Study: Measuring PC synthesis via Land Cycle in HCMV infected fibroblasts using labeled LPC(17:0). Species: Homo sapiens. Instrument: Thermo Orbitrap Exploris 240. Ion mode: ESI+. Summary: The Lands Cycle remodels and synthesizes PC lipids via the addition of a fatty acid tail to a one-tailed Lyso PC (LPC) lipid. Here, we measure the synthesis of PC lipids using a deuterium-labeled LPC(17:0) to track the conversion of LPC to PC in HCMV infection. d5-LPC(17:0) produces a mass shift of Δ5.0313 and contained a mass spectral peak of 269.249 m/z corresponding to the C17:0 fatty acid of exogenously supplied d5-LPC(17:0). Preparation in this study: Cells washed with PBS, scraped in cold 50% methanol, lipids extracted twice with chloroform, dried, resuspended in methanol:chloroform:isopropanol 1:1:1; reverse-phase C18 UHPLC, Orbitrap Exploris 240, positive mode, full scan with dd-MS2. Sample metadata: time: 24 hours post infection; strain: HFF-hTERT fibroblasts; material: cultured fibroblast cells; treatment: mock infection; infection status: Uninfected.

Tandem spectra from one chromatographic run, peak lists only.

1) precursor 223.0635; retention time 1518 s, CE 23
strong (>30%): 223.0638
medium (5-30%): 137.9483 166.1264 157.9806 103.1260

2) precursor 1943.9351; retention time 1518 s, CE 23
strong (>30%): 202.0885 1531.2919 392.0777 394.1511 1057.8214 1060.4113 210.2481 224.9289 948.9868 175.3033

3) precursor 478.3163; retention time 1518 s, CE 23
strong (>30%): 108.1117 413.0815 379.2064 218.9810 302.0250 164.1696 85.9851 183.9670

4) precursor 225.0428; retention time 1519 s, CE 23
strong (>30%): 225.0431
medium (5-30%): 101.9647 72.0568 51.9981 88.9781 169.7976 144.0023

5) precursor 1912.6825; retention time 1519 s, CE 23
strong (>30%): 225.9702 836.1489 373.5495 171.5245 948.8114 335.5079 1313.8208 172.5495 156.7860 279.9201

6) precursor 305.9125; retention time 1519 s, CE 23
strong (>30%): 125.6320 86.3057 115.1493 140.5154 135.0482 110.3820 300.7729 273.4902 78.1613 269.4471

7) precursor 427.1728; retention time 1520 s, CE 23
strong (>30%): 427.1720
medium (5-30%): 267.4904 139.6565 69.3974 248.5367 76.6152 53.5892 169.7521 102.5251 130.1360

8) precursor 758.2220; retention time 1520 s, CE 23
strong (>30%): 299.0618 429.0890 503.1070 415.0365 355.0701
medium (5-30%): 359.0290 281.0515 239.0953 221.0850 149.0450

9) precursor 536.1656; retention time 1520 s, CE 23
strong (>30%): 299.0619 415.0365 503.1075 281.0508 163.0567 515.3879 167.0559
medium (5-30%): 207.2372 499.5695 224.1747

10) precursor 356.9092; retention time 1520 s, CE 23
strong (>30%): 287.0067 73.0468 91.0574 150.1785 123.9528 72.9233 154.8383 195.9490

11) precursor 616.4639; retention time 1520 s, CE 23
strong (>30%): 199.9228 140.0118 87.8803 124.2989 313.5880 90.1325 168.2972 65.1565

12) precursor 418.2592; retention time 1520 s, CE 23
strong (>30%): 107.6779 66.9030 86.0604 277.0282 71.8190
